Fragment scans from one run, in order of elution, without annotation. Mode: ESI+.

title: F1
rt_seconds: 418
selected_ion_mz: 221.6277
#m/z (Th)|int (%)
183.071|100
200.125|37
111.080|33
149.011|30
112.991|26
131.012|24
201.075|24
127.109|21
200.101|7

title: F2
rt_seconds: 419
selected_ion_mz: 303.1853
#m/z (Th)|int (%)
303.184|100
285.172|16
232.126|7
267.160|7
286.175|7
193.945|6
268.168|6
278.937|4
251.123|4
295.187|4
301.157|3

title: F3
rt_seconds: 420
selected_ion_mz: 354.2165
#m/z (Th)|int (%)
354.219|100
182.074|11
245.218|11
337.111|9
132.047|8
167.066|8
279.175|8
137.097|7
193.031|7
237.070|6
149.134|6
283.268|6
147.069|6
219.055|6

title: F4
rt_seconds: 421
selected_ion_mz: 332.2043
#m/z (Th)|int (%)
332.203|100
313.278|50
213.085|26
119.036|18
109.113|17
330.202|16
160.053|15
212.073|15
241.936|14
125.097|14
261.856|14
151.148|13
314.273|13
283.276|12

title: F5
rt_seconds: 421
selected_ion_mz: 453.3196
#m/z (Th)|int (%)
453.319|100
95.116|6
315.141|6
154.966|5
213.118|5
329.884|5
218.111|5
253.099|5
275.858|5
148.077|5
287.159|5
343.297|5
359.860|5
255.086|4

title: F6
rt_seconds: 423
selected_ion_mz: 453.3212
#m/z (Th)|int (%)
453.319|100
448.368|7
145.104|6
81.071|6
371.120|6
312.130|6
251.081|6
227.131|5
425.271|5
435.383|5
370.299|5
419.838|4
451.257|4
325.100|4

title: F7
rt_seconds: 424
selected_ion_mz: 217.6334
#m/z (Th)|int (%)
215.132|100
95.085|95
167.012|90
197.120|84
190.061|67
191.119|65
166.044|63
173.045|63
189.036|53
80.946|45
177.013|41
201.086|39
90.022|17

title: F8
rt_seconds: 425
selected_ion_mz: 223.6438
#m/z (Th)|int (%)
212.135|100
167.021|87
131.001|87
149.008|37
203.121|34
185.033|32
205.032|31
127.162|28
206.990|27
98.973|26
112.991|22
185.005|21

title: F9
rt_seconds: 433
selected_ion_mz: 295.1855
#m/z (Th)|int (%)
295.185|100
176.070|73
283.261|21
263.078|15
219.057|9
154.060|7
175.031|7
177.072|7
189.043|6
273.168|6
145.051|5
293.205|4
238.068|4
178.070|4

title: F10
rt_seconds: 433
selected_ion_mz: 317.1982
#m/z (Th)|int (%)
317.198|100
198.081|22
283.265|20
263.081|17
307.103|17
145.018|7
219.050|6
176.073|6
207.055|5
189.072|4
199.091|4
299.186|4
284.268|4
237.053|3

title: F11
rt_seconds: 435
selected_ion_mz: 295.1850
#m/z (Th)|int (%)
295.184|100
176.069|31
283.263|29
263.081|9
193.034|8
237.070|8
273.172|6
154.054|4
132.041|4
207.051|4
273.137|3
263.122|3
284.270|3
220.060|3

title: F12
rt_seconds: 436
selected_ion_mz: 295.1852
#m/z (Th)|int (%)
295.185|100
176.070|40
283.263|12
263.079|9
237.064|5
273.170|4
219.068|4
177.070|4
284.274|3
175.030|3
189.042|3
207.050|3
219.057|3
201.043|3

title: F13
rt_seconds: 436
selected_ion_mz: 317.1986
#m/z (Th)|int (%)
317.199|100
283.261|24
198.084|19
307.106|13
189.077|13
263.081|9
176.070|7
167.063|7
281.186|6
219.057|5
207.055|4
251.082|4
299.189|4
245.069|4

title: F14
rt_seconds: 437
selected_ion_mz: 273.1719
#m/z (Th)|int (%)
154.058|100
273.174|96
263.077|20
193.040|12
219.056|12
237.063|9
161.064|6
132.042|5
181.039|5
141.050|5
133.047|5
231.944|4
204.116|4

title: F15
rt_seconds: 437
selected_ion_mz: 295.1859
#m/z (Th)|int (%)
295.185|100
176.070|33
263.080|18
283.264|15
167.065|6
219.051|6
273.167|6
189.043|5
284.263|5
237.063|5
207.053|5
154.055|4
109.102|3
175.030|3

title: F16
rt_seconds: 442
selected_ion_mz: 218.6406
#m/z (Th)|int (%)
217.103|100
149.013|54
131.000|20
185.031|15
95.088|13
199.128|11
115.025|11
149.090|11
217.135|11
200.928|9
98.971|7

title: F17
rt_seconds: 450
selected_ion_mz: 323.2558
#m/z (Th)|int (%)
323.256|100
191.086|15
320.058|11
321.147|10
182.100|9
175.156|7
277.094|7
295.121|7
250.105|6
233.099|6
283.260|5
275.080|4
191.040|3
241.091|2

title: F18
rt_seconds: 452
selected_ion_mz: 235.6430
#m/z (Th)|int (%)
112.991|100
95.086|95
224.131|94
127.110|83
109.098|77
201.079|66
223.117|47
212.916|46
167.020|44
156.143|43
131.003|43
155.143|41
189.126|37
88.955|29

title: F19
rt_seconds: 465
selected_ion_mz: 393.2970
#m/z (Th)|int (%)
393.298|100
370.870|3
307.846|3
133.112|2
238.218|2
327.225|2
389.913|2
391.262|2
233.186|1
377.308|1

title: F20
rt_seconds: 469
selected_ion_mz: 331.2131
#m/z (Th)|int (%)
331.213|100
311.291|30
307.104|19
198.083|14
147.083|13
167.062|12
329.187|11
219.055|10
319.068|8
281.090|8
237.069|8
193.169|8
313.290|7
267.077|7

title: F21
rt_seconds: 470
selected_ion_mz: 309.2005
#m/z (Th)|int (%)
309.202|100
176.072|29
167.061|28
307.091|19
263.076|17
219.056|16
291.211|15
97.068|15
139.891|15
293.279|14
292.268|11
121.089|11
282.121|11
153.177|11

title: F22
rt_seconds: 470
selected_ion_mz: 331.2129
#m/z (Th)|int (%)
331.212|100
198.083|26
281.089|25
311.293|24
154.057|19
207.051|18
219.051|16
307.103|13
117.062|12
145.017|12
311.228|10
220.934|9
189.040|9
263.080|8

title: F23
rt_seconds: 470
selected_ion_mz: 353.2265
#m/z (Th)|int (%)
353.225|100
311.300|30
176.069|22
220.094|20
307.110|17
219.050|15
309.711|15
215.059|13
308.914|12
200.938|12
178.033|11
263.087|11
351.271|11
154.055|11

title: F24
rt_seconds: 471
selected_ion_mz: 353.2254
#m/z (Th)|int (%)
353.227|100
311.293|88
167.067|81
189.078|44
316.097|32
117.067|30
332.307|28
221.066|26
145.056|26
312.294|23
198.077|23
331.303|22
209.155|22
220.087|21

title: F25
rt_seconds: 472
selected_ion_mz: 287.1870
#m/z (Th)|int (%)
287.189|100
154.058|39
263.079|25
285.330|14
142.047|11
189.049|11
219.054|10
218.936|9
281.083|7
278.909|7
285.170|7
110.029|7
200.920|6
139.145|6

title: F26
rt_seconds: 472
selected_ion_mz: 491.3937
#m/z (Th)|int (%)
311.293|100
429.359|17
312.294|16
385.337|12
430.357|10
473.390|8
489.301|5
474.409|5
489.833|5
491.387|5
146.089|4
470.845|4

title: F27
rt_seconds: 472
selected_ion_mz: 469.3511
#m/z (Th)|int (%)
469.347|100
466.498|11
208.122|10
233.120|10
353.271|9
423.274|9
421.349|8
327.200|8
170.092|8
358.324|8
451.344|7
313.196|7
185.157|6
452.297|5

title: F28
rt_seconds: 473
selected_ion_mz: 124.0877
#m/z (Th)|int (%)
124.087|100
123.091|21

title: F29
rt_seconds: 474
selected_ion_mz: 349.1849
#m/z (Th)|int (%)
349.182|100
331.299|13
347.222|13
93.070|10
97.064|8
273.273|8
237.031|8
332.315|5

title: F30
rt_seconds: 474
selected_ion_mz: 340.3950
#m/z (Th)|int (%)
340.394|100
251.240|12
286.185|8
157.123|7
323.298|7
162.909|6
139.115|5
330.855|4
263.053|3

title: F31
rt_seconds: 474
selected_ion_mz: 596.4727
#m/z (Th)|int (%)
311.296|100
579.444|98
223.141|67
458.833|49
211.116|40
234.092|39
133.105|37
536.395|36
117.119|35
443.793|33
312.298|33
233.072|31
289.169|31
498.590|31

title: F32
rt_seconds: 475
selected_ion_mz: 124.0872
#m/z (Th)|int (%)
124.089|100
106.983|10

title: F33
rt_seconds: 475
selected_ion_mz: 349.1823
#m/z (Th)|int (%)
349.181|100
233.227|9
286.188|9
331.310|8
332.302|7
240.241|6
308.939|6

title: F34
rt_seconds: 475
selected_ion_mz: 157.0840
#m/z (Th)|int (%)
157.083|100
157.111|63

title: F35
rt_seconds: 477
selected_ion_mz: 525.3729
#m/z (Th)|int (%)
525.378|100
523.367|5
421.334|4
258.150|4
198.151|4
311.298|4
486.358|4
269.283|4
523.767|3
412.840|3
323.237|3
509.450|3
469.365|3
133.085|2

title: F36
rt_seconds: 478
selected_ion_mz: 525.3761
#m/z (Th)|int (%)
525.376|100
177.111|5
249.917|5
270.974|5
133.093|5
301.352|4
511.010|4
487.105|4
287.146|3
508.727|3
523.395|3
509.816|3
522.574|3
322.863|3

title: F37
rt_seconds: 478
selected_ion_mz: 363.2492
#m/z (Th)|int (%)
363.250|100
247.138|18
361.310|10
266.948|10
195.046|9
320.101|8

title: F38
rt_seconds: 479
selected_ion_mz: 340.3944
#m/z (Th)|int (%)
340.391|100
338.299|13
118.031|9
134.103|8
239.914|2

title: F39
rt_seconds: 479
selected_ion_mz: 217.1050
#m/z (Th)|int (%)
217.104|100
179.106|6
153.947|6
151.029|6
159.120|5
175.107|4
171.941|4

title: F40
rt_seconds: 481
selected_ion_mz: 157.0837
#m/z (Th)|int (%)
157.083|100
115.966|27
133.970|27

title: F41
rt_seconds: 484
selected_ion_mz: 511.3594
#m/z (Th)|int (%)
511.364|100
509.374|8
509.344|6
117.090|5
95.082|5
459.143|4
498.493|4
491.279|4
508.359|4
300.294|4
283.264|4
201.863|4
442.802|4
311.238|3

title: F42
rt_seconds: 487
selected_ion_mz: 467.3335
#m/z (Th)|int (%)
467.333|100
239.100|12
399.037|12
173.114|11
191.123|10
446.818|8
445.297|8
284.811|8
301.235|7
252.166|6
415.958|2

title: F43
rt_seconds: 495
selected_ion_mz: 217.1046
#m/z (Th)|int (%)
217.104|100
200.929|13
125.133|7
175.114|6
200.062|2

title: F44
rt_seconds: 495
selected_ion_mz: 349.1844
#m/z (Th)|int (%)
349.183|100
331.303|16
101.043|7
95.011|6
332.309|5
250.137|5
276.842|3

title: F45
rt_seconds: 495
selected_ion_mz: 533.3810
#m/z (Th)|int (%)
533.380|100
339.284|9
311.289|7
195.108|7
147.104|6
438.837|5
133.082|5
251.126|5
89.059|5
292.875|4
340.305|4
258.813|4
394.208|4
345.283|4

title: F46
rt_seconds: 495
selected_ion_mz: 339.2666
#m/z (Th)|int (%)
313.125|100
280.122|98
322.850|61
322.928|42

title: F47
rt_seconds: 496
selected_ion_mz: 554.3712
#m/z (Th)|int (%)
554.363|100
321.931|25
528.636|21
142.087|19
456.832|17
291.893|17
437.235|17
271.139|17
179.005|16
445.767|15
510.672|15
286.005|14
424.155|14
516.773|14

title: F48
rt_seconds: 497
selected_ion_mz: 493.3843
#m/z (Th)|int (%)
493.382|100
491.336|49
398.826|43
340.876|40
313.203|34
400.843|34
446.851|31
137.137|31
450.833|31
477.503|30
191.177|28
491.377|28
235.120|26
240.923|26

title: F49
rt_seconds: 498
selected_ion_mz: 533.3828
#m/z (Th)|int (%)
533.379|100
438.307|9
420.255|9
251.121|8
420.818|8
229.137|8
423.806|8
527.311|7
362.802|7
434.973|7
286.272|7
326.176|7
496.918|7
530.414|7

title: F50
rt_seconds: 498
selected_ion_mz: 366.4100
#m/z (Th)|int (%)
366.409|100
300.885|12
197.136|8
157.983|7
240.925|6
79.993|6
249.007|6
226.947|5
364.399|5
117.090|2

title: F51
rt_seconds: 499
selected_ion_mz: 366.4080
#m/z (Th)|int (%)
366.407|100
300.897|15
140.065|6
278.898|6
203.106|6
323.340|3
364.806|3
341.226|2
321.126|2
322.190|2
363.311|1

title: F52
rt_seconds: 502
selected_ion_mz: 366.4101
#m/z (Th)|int (%)
366.411|100
252.881|7
300.888|6
184.903|5

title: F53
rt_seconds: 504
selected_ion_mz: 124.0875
#m/z (Th)|int (%)
124.088|100
123.093|14
124.119|3

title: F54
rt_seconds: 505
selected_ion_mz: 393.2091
#m/z (Th)|int (%)
393.206|100
85.099|18
358.886|15
201.162|13
145.106|12
107.086|10
157.098|9
234.872|8
388.735|7
347.293|6

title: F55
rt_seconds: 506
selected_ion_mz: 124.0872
#m/z (Th)|int (%)
124.088|100
123.092|11
124.037|4
124.048|3
124.121|3

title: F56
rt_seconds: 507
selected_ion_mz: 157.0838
#m/z (Th)|int (%)
115.964|100
90.976|32

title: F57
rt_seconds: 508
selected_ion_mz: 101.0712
#m/z (Th)|int (%)
101.072|100
101.125|21

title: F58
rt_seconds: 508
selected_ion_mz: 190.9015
#m/z (Th)|int (%)
165.100|100
164.923|48

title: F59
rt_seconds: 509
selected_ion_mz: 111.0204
#m/z (Th)|int (%)
110.072|100
111.075|38

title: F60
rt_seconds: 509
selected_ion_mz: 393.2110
#m/z (Th)|int (%)
393.211|100
213.880|12
271.143|12
226.957|11
195.118|10
176.145|9
181.080|9
387.281|8
386.193|7
283.154|6
331.328|4
391.248|2

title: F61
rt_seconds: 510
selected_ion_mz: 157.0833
#m/z (Th)|int (%)
157.086|100
123.081|12

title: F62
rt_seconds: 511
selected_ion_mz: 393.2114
#m/z (Th)|int (%)
393.208|100
233.075|10
347.368|10
347.949|8
157.098|6
238.948|6
231.161|5
346.787|5
347.879|4

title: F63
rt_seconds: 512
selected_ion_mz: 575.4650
#m/z (Th)|int (%)
575.472|100
573.402|21
572.514|13
161.082|12
374.108|12
85.107|12
353.131|12
572.414|12
558.777|11
573.887|10
309.272|9
531.464|9
573.506|9
430.799|9

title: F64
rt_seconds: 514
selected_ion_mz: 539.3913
#m/z (Th)|int (%)
539.392|100
282.275|8
536.414|6
133.077|6
372.160|5
338.868|5
96.044|4
505.429|4
203.064|4
255.228|4
536.371|4
537.484|4
336.854|4
369.101|3

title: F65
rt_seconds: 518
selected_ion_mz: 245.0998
#m/z (Th)|int (%)
245.099|100
226.052|5

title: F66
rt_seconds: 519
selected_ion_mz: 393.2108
#m/z (Th)|int (%)
393.209|100
259.063|11
167.110|9
143.108|7
300.062|6

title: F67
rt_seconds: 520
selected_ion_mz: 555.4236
#m/z (Th)|int (%)
555.426|100
553.415|52
299.255|23
89.056|19
529.457|17
117.140|16
492.784|15
226.914|13
133.091|13
553.503|13
437.318|12
311.254|12
285.245|11
322.870|11

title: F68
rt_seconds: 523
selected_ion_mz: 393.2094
#m/z (Th)|int (%)
393.212|100
347.153|7
82.947|7
149.019|6
347.030|6
356.077|6
323.214|5
385.211|5
364.336|5
224.092|4
227.952|3
374.309|3

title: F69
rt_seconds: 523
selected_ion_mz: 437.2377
#m/z (Th)|int (%)
437.236|100
184.886|12
309.289|11
324.068|9
320.880|8
269.143|8
351.241|7

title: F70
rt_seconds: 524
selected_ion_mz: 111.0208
#m/z (Th)|int (%)
99.512|100

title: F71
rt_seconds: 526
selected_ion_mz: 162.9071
#m/z (Th)|int (%)
135.968|100
139.969|97
115.970|84

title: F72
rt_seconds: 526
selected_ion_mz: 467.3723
#m/z (Th)|int (%)
467.370|100
284.813|19
208.905|11
465.232|11
344.812|10
465.370|10
107.967|10
422.785|9
157.082|8
448.454|8
200.925|2

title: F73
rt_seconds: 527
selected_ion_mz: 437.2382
#m/z (Th)|int (%)
437.234|100
184.895|11
302.979|8
295.146|8
270.888|6
84.001|5
435.428|3

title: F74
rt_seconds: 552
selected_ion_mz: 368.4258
#m/z (Th)|int (%)
368.425|100
366.404|14
147.119|7
200.096|6
185.885|4
202.133|4
90.983|4
162.048|4
218.937|4
244.881|3
183.044|2

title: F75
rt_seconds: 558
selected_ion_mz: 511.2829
#m/z (Th)|int (%)
142.936|100
287.197|27
511.286|19
382.997|18
344.803|14
300.886|14
273.184|13
301.877|11
400.836|11
421.767|10
399.028|10
218.928|9
381.170|9
445.834|9

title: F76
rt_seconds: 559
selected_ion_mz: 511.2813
#m/z (Th)|int (%)
142.938|100
511.282|29
160.951|12
144.933|11
273.178|9
382.833|7
469.382|7
306.170|6
143.943|6
216.917|6
96.925|5
183.969|5
428.980|5
253.274|5

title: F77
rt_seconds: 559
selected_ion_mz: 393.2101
#m/z (Th)|int (%)
393.210|100
158.964|11
391.255|6
149.027|5
222.095|5
208.917|4
365.354|4
226.948|3
349.190|3

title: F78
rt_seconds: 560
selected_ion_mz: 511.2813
#m/z (Th)|int (%)
142.939|100
511.285|26
160.948|15

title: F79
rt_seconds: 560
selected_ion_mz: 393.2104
#m/z (Th)|int (%)
393.208|100
226.951|12
327.873|7
391.241|7
242.079|5
257.963|3

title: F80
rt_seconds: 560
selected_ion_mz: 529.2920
#m/z (Th)|int (%)
142.938|100
511.289|35
529.299|25
161.138|10
527.335|8
514.291|7
158.968|7
510.508|7
191.131|7
144.934|6
512.279|6
481.783|6
203.068|6
222.994|6

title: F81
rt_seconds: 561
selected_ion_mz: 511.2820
#m/z (Th)|int (%)
142.939|100
511.281|17
160.949|11

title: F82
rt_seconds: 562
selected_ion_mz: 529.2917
#m/z (Th)|int (%)
142.940|100
511.287|50
529.295|23
512.282|21
526.641|11
305.153|10
511.341|8
511.107|8
160.951|7
369.348|6
527.257|6
512.449|6
512.811|6
527.319|6

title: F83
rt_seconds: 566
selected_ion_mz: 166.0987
#m/z (Th)|int (%)
166.101|100
125.082|24
124.095|20
134.138|19
109.074|17
139.128|16
126.025|3

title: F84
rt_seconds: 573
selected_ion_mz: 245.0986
#m/z (Th)|int (%)
124.086|100
107.966|77
227.164|71
231.137|36

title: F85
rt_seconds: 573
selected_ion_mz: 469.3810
#m/z (Th)|int (%)
469.378|100
423.794|29
340.851|15
422.784|13
334.967|13
216.920|12
467.408|12
226.950|11
410.949|10
466.393|10
276.887|8
467.263|8
174.135|6

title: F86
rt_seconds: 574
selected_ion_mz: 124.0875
#m/z (Th)|int (%)
124.087|100
108.065|1

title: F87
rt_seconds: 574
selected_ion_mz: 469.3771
#m/z (Th)|int (%)
469.377|100
226.951|18
361.824|15
90.978|10
422.789|8
331.182|7
327.265|7
287.177|6
460.115|6
268.958|6

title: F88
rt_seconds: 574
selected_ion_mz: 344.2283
#m/z (Th)|int (%)
327.209|100
296.296|44
177.116|40
326.134|39
289.174|38
219.056|34
209.058|33
206.875|32
328.201|25
276.943|21

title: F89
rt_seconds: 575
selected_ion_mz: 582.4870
#m/z (Th)|int (%)
582.489|100
334.271|36
164.922|27
232.221|8
121.112|7
210.926|7
342.849|7
395.367|6
237.076|6
493.930|6
364.276|6
117.091|6
161.133|6
398.881|6

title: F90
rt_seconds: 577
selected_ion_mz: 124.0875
#m/z (Th)|int (%)
124.087|100
123.092|12
124.037|3
124.161|1
123.054|1
123.962|1

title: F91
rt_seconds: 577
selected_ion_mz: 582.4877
#m/z (Th)|int (%)
582.487|100
334.274|21
335.282|11
397.380|9
336.285|7
328.344|6
142.086|6
364.288|6
557.345|6
186.103|6
164.911|6
166.914|6
267.024|5
210.920|5

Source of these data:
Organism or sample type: Homo sapiens
Acquired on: maXis
Study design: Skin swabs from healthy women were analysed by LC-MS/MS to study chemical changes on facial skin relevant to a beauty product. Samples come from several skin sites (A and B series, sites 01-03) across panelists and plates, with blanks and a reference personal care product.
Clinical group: healthy
Extract: ethanol-water 1:1
Material: facial skin swab
Method: C18 reverse phase, ESI positive, maXis
Dataset: Shiseido skin samples
